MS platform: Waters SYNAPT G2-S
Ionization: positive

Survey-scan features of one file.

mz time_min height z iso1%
137.334 4.66 1.6e3 - -
174.993 4.66 1.3e3 - -
437.312 4.66 1.2e3 - -
234.939 4.66 9.6e2 - -
116.107 4.72 4.7e3 - -
291.048 4.72 4.3e3 - -
514.533 4.72 2.9e3 - -
175.002 4.72 2.8e3 - -
309.048 4.72 2.7e3 - -
326.378 4.72 2.3e3 - -
650.169 4.72 1.3e3 - -
285.334 4.72 1.3e3 - -
149.108 4.72 1.2e3 - -
368.424 4.72 1.2e3 - -
459.474 4.72 1.1e3 - -
815.646 4.72 9.7e2 - -
592.262 4.80 6.3e3 - -
311.236 4.80 2.8e3 - -
646.191 4.80 2.5e3 - -
630.221 4.80 1.7e3 - -
212.237 4.80 1.3e3 - -
530.205 4.80 1.0e3 - -
268.263 4.86 5.7e3 1 18
176.128 4.86 4.9e3 - -
324.326 4.86 2.9e3 - -
465.239 4.86 2.4e3 - -
343.294 4.86 2.3e3 - -
342.227 4.86 2.1e3 - -
181.170 4.86 1.6e3 - -
327.200 4.86 1.6e3 - -
551.630 4.86 1.5e3 - -
398.268 4.86 1.5e3 - -
391.270 4.86 1.3e3 - -
402.356 4.86 1.1e3 - -
415.252 4.86 9.3e2 - -
106.050 4.94 4.2e3 - -
751.230 4.94 3.5e3 1 46
722.506 4.94 3.2e3 1 30
568.263 4.94 2.2e3 - -
302.197 4.94 2.2e3 - -
196.113 4.94 1.2e3 - -
133.086 4.94 1.2e3 - -
248.150 4.94 9.5e2 - -
602.344 4.94 9.1e2 - -
596.298 5.00 7.5e3 1 33
508.302 5.00 7.3e3 1 24
563.263 5.00 4.7e3 - -
564.267 5.00 4.4e3 1 29
640.400 5.00 3.6e3 - -
584.237 5.00 3.6e3 1 44
336.070 5.00 2.9e3 - -
552.304 5.00 2.6e3 - -
325.212 5.00 1.3e3 - -
115.054 5.00 1.2e3 - -
212.201 5.00 9.9e2 - -
399.357 5.00 9.0e2 - -
152.057 5.06 7.6e3 - -
431.275 5.06 7.5e3 1 35
528.270 5.06 6.8e3 1 27
391.283 5.06 5.3e3 - -
371.255 5.06 3.1e3 - -
201.112 5.06 3.0e3 - -
786.597 5.06 2.8e3 1 54
760.578 5.06 2.7e3 1 38
225.123 5.06 2.6e3 - -
113.035 5.06 2.5e3 - -
512.332 5.06 2.1e3 - -
457.087 5.06 2.0e3 - -
243.134 5.06 1.9e3 - -
226.144 5.06 1.8e3 - -
357.067 5.06 1.7e3 - -
206.118 5.06 1.5e3 - -
652.404 5.06 1.5e3 - -
503.106 5.06 1.4e3 - -
282.051 5.06 1.4e3 - -
207.114 5.06 1.3e3 - -
207.032 5.06 1.0e3 - -
476.307 5.06 9.0e2 - -
209.154 5.15 7.9e3 - -
758.566 5.15 7.6e3 - -
335.236 5.15 7.1e3 - -
703.307 5.15 6.3e3 1 30
315.133 5.15 5.5e3 - -
297.123 5.15 5.2e3 - -
389.267 5.15 4.6e3 - -
806.567 5.15 4.0e3 1 53
314.149 5.15 3.8e3 - -
689.323 5.15 3.7e3 - -
310.201 5.15 3.7e3 - -
165.066 5.15 3.5e3 - -
243.088 5.15 3.4e3 - -
663.452 5.15 3.4e3 1 47
252.170 5.15 2.2e3 - -
341.247 5.15 2.1e3 - -
328.213 5.15 2.0e3 - -
297.217 5.15 1.9e3 - -
285.098 5.15 1.8e3 - -
524.296 5.15 1.8e3 - -
294.206 5.15 1.3e3 - -
119.086 5.15 1.2e3 - -
216.087 5.15 1.2e3 - -
100.076 5.15 1.2e3 - -
133.102 5.15 1.1e3 - -
266.999 5.15 9.7e2 - -
342.019 5.15 9.3e2 - -
369.242 5.15 7.8e2 - -
463.303 5.21 6.4e3 - -
120.081 5.21 6.1e3 - -
682.376 5.21 6.0e3 - -
627.290 5.21 4.2e3 1 42
205.083 5.21 4.0e3 - -
680.362 5.21 3.3e3 - -
613.335 5.21 2.9e3 - -
296.295 5.21 2.7e3 - -
350.123 5.21 2.6e3 - -
429.087 5.21 2.6e3 - -
836.235 5.21 2.5e3 1 36
241.235 5.21 2.4e3 - -
671.336 5.21 2.2e3 - -
145.101 5.21 2.0e3 - -
253.194 5.21 1.9e3 - -
760.586 5.21 1.9e3 1 53
359.257 5.21 1.8e3 - -
173.132 5.21 1.7e3 - -
197.131 5.21 1.7e3 - -
371.326 5.21 1.5e3 - -
161.133 5.21 1.5e3 - -
371.226 5.21 1.4e3 - -
201.163 5.21 1.4e3 - -
175.148 5.21 1.3e3 - -
221.084 5.21 1.3e3 - -
143.085 5.21 1.3e3 - -
131.086 5.21 1.3e3 - -
427.388 5.21 1.2e3 - -
105.070 5.21 1.2e3 - -
147.117 5.21 1.1e3 - -
118.065 5.21 9.4e2 - -
189.164 5.21 8.6e2 - -
562.325 5.29 7.7e3 - -
688.342 5.29 7.1e3 - -
560.306 5.29 5.8e3 - -
421.270 5.29 4.7e3 - -
544.265 5.29 4.7e3 - -
330.227 5.29 3.3e3 - -
361.099 5.29 2.2e3 - -
343.262 5.29 1.4e3 - -
595.325 5.29 1.0e3 - -
547.333 5.29 9.1e2 - -
129.070 5.29 8.7e2 - -
135.118 5.29 8.6e2 - -
537.167 5.29 8.2e2 - -
287.236 5.35 8.0e3 - -
363.287 5.35 6.9e3 - -
317.062 5.35 6.5e3 - -
644.375 5.35 5.4e3 1 40
155.010 5.35 5.3e3 - -
441.239 5.35 5.2e3 1 30
335.073 5.35 4.6e3 - -
665.346 5.35 4.3e3 - -
587.296 5.35 3.3e3 - -
283.122 5.35 2.4e3 - -
429.320 5.35 2.4e3 - -
601.336 5.35 2.1e3 - -
665.263 5.35 1.8e3 - -
203.180 5.35 1.8e3 - -
702.298 5.35 1.8e3 - -
580.302 5.35 1.7e3 - -
299.053 5.35 1.6e3 - -
416.300 5.35 1.5e3 - -
780.550 5.35 1.1e3 - -
402.356 5.35 9.3e2 - -
681.239 5.43 6.9e3 - -
642.358 5.43 6.3e3 - -
258.169 5.43 4.8e3 - -
634.252 5.43 3.5e3 - -
436.158 5.43 3.2e3 - -
381.250 5.43 3.2e3 - -
536.238 5.43 2.3e3 - -
688.199 5.43 1.5e3 - -
426.322 5.43 1.4e3 - -
843.676 5.43 1.3e3 - -
817.664 5.43 1.1e3 - -
305.187 5.43 1.1e3 - -
420.185 5.43 1.1e3 - -
570.249 5.43 7.7e2 - -
302.063 5.49 2.9e3 - -
249.134 5.49 2.6e3 - -
318.226 5.49 2.6e3 - -
640.345 5.49 2.5e3 - -
520.264 5.49 2.1e3 - -
286.090 5.49 1.9e3 - -
569.310 5.49 1.6e3 - -
152.070 5.49 1.3e3 - -
212.237 5.49 1.3e3 - -
134.061 5.49 1.1e3 - -
265.155 5.49 1.0e3 - -
430.388 5.49 1.0e3 - -
265.253 5.49 9.9e2 - -
184.170 5.49 9.8e2 - -
459.279 5.49 8.3e2 - -
369.383 5.49 8.0e2 - -
199.181 5.49 7.3e2 - -
721.503 5.55 6.0e3 - -
284.331 5.55 5.3e3 - -
173.093 5.55 4.1e3 - -
160.133 5.55 3.4e3 - -
327.289 5.55 2.7e3 - -
633.353 5.55 2.7e3 - -
258.279 5.55 2.6e3 - -
458.471 5.55 2.5e3 - -
551.306 5.55 2.0e3 - -
135.092 5.55 1.9e3 - -
406.378 5.55 1.8e3 - -
170.165 5.55 1.5e3 - -
348.325 5.55 1.5e3 - -
779.146 5.55 1.2e3 - -
415.253 5.55 1.2e3 - -
137.071 5.55 1.1e3 - -
439.289 5.55 1.1e3 - -
237.196 5.55 8.9e2 - -
626.157 5.55 8.7e2 - -
136.076 5.55 7.9e2 - -
209.201 5.55 7.1e2 - -
374.253 5.64 7.0e3 1 22
337.273 5.64 5.9e3 1 21
579.291 5.64 4.2e3 - -
635.256 5.64 3.3e3 - -
561.279 5.64 3.0e3 - -
685.389 5.64 2.4e3 - -
619.283 5.64 2.0e3 - -
759.564 5.64 1.0e3 - -
599.501 5.64 9.5e2 - -
533.339 5.64 7.4e2 - -
341.352 5.64 6.5e2 - -
125.108 5.70 4.8e3 - -
649.212 5.70 4.3e3 - -
633.239 5.70 4.2e3 - -
230.248 5.70 4.1e3 - -
323.196 5.70 3.0e3 - -
308.185 5.70 2.4e3 - -
263.138 5.70 1.9e3 - -
346.309 5.70 1.4e3 - -
687.330 5.70 1.3e3 - -
250.191 5.70 1.2e3 - -
184.180 5.70 1.0e3 - -
149.024 5.70 9.3e2 - -
608.383 5.70 9.0e2 - -
139.123 5.70 8.2e2 - -
120.081 5.78 6.7e3 - -
118.087 5.78 4.1e3 - -
322.212 5.78 2.4e3 - -
689.333 5.78 2.3e3 - -
166.086 5.78 1.7e3 - -
149.060 5.78 1.4e3 - -
319.176 5.78 1.4e3 - -
402.286 5.78 1.3e3 - -
668.400 5.78 1.3e3 - -
125.071 5.78 1.2e3 - -
670.331 5.78 1.2e3 - -
261.132 5.78 1.1e3 - -
111.092 5.78 9.8e2 - -
170.130 5.78 9.8e2 - -
255.172 5.78 8.3e2 - -
167.154 5.78 7.3e2 - -
696.431 5.78 6.1e2 - -
448.253 5.84 4.0e3 - -
426.318 5.84 2.6e3 1 45
505.208 5.84 2.6e3 - -
213.164 5.84 2.5e3 - -
187.146 5.84 2.4e3 - -
679.409 5.84 2.2e3 - -
372.237 5.84 2.1e3 - -
245.153 5.84 1.9e3 - -
112.896 5.84 1.5e3 - -
263.237 5.84 1.5e3 - -
273.183 5.84 1.1e3 - -
241.195 5.84 1.1e3 - -
276.158 5.84 1.0e3 - -
144.102 5.84 8.5e2 - -
102.092 5.84 7.3e2 - -
393.239 5.92 3.6e3 - -
560.272 5.92 3.0e3 - -
309.217 5.92 2.9e3 1 33
516.244 5.92 2.4e3 - -
486.502 5.92 2.1e3 - -
472.220 5.92 2.0e3 - -
598.228 5.92 2.0e3 - -
642.256 5.92 2.0e3 - -
251.136 5.92 1.6e3 - -
671.397 5.92 1.5e3 - -
447.091 5.92 1.4e3 - -
736.373 5.92 1.3e3 - -
683.382 5.92 1.0e3 - -
273.167 5.92 9.1e2 - -
155.082 5.98 6.5e3 - -
116.071 5.98 3.1e3 - -
422.123 5.98 3.0e3 - -
377.965 5.98 2.2e3 - -
409.182 5.98 1.9e3 - -
384.170 5.98 1.8e3 - -
365.157 5.98 1.7e3 - -
224.128 5.98 1.7e3 - -
598.331 5.98 1.6e3 - -
673.354 5.98 1.1e3 - -
388.393 5.98 8.9e2 - -
489.318 5.98 8.5e2 - -
780.150 5.98 8.1e2 - -
286.311 5.98 8.0e2 - -
341.247 5.98 7.4e2 - -
195.114 5.98 6.8e2 - -
759.219 6.04 6.4e3 - -
229.155 6.04 4.7e3 1 13
460.250 6.04 3.3e3 - -
266.138 6.04 2.9e3 - -
626.368 6.04 2.3e3 - -
321.130 6.04 1.7e3 - -
285.334 6.04 1.4e3 - -
124.025 6.04 1.3e3 - -
382.178 6.04 1.3e3 - -
479.265 6.04 1.2e3 - -
290.206 6.04 1.2e3 - -
306.306 6.04 1.1e3 - -
165.102 6.12 7.0e3 - -
302.196 6.12 6.5e3 1 23
626.312 6.12 5.9e3 1 36
246.124 6.12 4.8e3 - -
412.284 6.12 2.6e3 1 40
363.287 6.12 2.5e3 - -
261.128 6.12 2.4e3 - -
127.124 6.12 2.1e3 - -
277.104 6.12 1.4e3 - -
155.118 6.12 1.1e3 - -
457.331 6.12 1.1e3 - -
132.103 6.12 9.8e2 - -
541.257 6.12 9.4e2 - -
271.202 6.12 6.2e2 - -
584.235 6.18 7.1e3 - -
508.302 6.18 6.9e3 - -
528.270 6.18 6.6e3 - -
106.050 6.18 5.0e3 - -
568.263 6.18 5.0e3 - -
564.267 6.18 3.6e3 - -
311.237 6.18 3.2e3 - -
630.218 6.18 3.0e3 - -
244.154 6.18 1.6e3 - -
629.311 6.18 1.5e3 - -
387.286 6.18 9.1e2 - -
203.179 6.18 8.6e2 - -
307.203 6.18 7.3e2 - -
269.226 6.26 8.0e3 1 26
585.282 6.26 8.0e3 - -
681.241 6.26 4.6e3 1 43
621.331 6.26 4.3e3 - -
697.214 6.26 3.6e3 - -
287.237 6.26 3.5e3 - -
441.239 6.26 3.2e3 - -
544.265 6.26 3.0e3 - -
750.559 6.26 2.5e3 - -
335.073 6.26 2.3e3 - -
421.269 6.26 2.0e3 - -
587.295 6.26 1.3e3 - -
522.282 6.26 9.5e2 - -
534.306 6.26 9.2e2 - -
563.296 6.32 8.0e3 1 22
120.020 6.32 7.7e3 - -
843.195 6.32 6.5e3 - -
635.135 6.32 4.6e3 - -
637.272 6.32 4.0e3 1 35
498.282 6.32 3.5e3 - -
153.041 6.32 3.2e3 - -
575.122 6.32 3.0e3 - -
677.244 6.32 2.9e3 - -
327.141 6.32 2.7e3 - -
581.130 6.32 2.5e3 - -
137.326 6.32 2.0e3 - -
135.067 6.32 1.9e3 - -
219.036 6.32 1.3e3 - -
611.255 6.40 6.0e3 - -
595.283 6.40 5.2e3 - -
635.061 6.40 3.8e3 1 29
619.087 6.40 3.3e3 - -
651.034 6.40 3.0e3 - -
597.105 6.40 2.8e3 - -
537.165 6.40 2.3e3 - -
504.270 6.40 2.3e3 - -
137.276 6.40 2.2e3 - -
367.054 6.40 1.8e3 - -
313.052 6.46 4.5e3 - -
290.195 6.46 3.1e3 - -
328.174 6.46 2.6e3 - -
622.361 6.46 2.4e3 - -
346.998 6.46 1.9e3 - -
666.386 6.46 1.8e3 - -
731.342 6.46 1.5e3 - -
761.226 6.46 1.5e3 - -
393.239 6.46 1.4e3 - -
775.370 6.46 1.3e3 - -
642.149 6.46 1.2e3 - -
555.241 6.52 4.4e3 1 24
467.187 6.52 4.3e3 - -
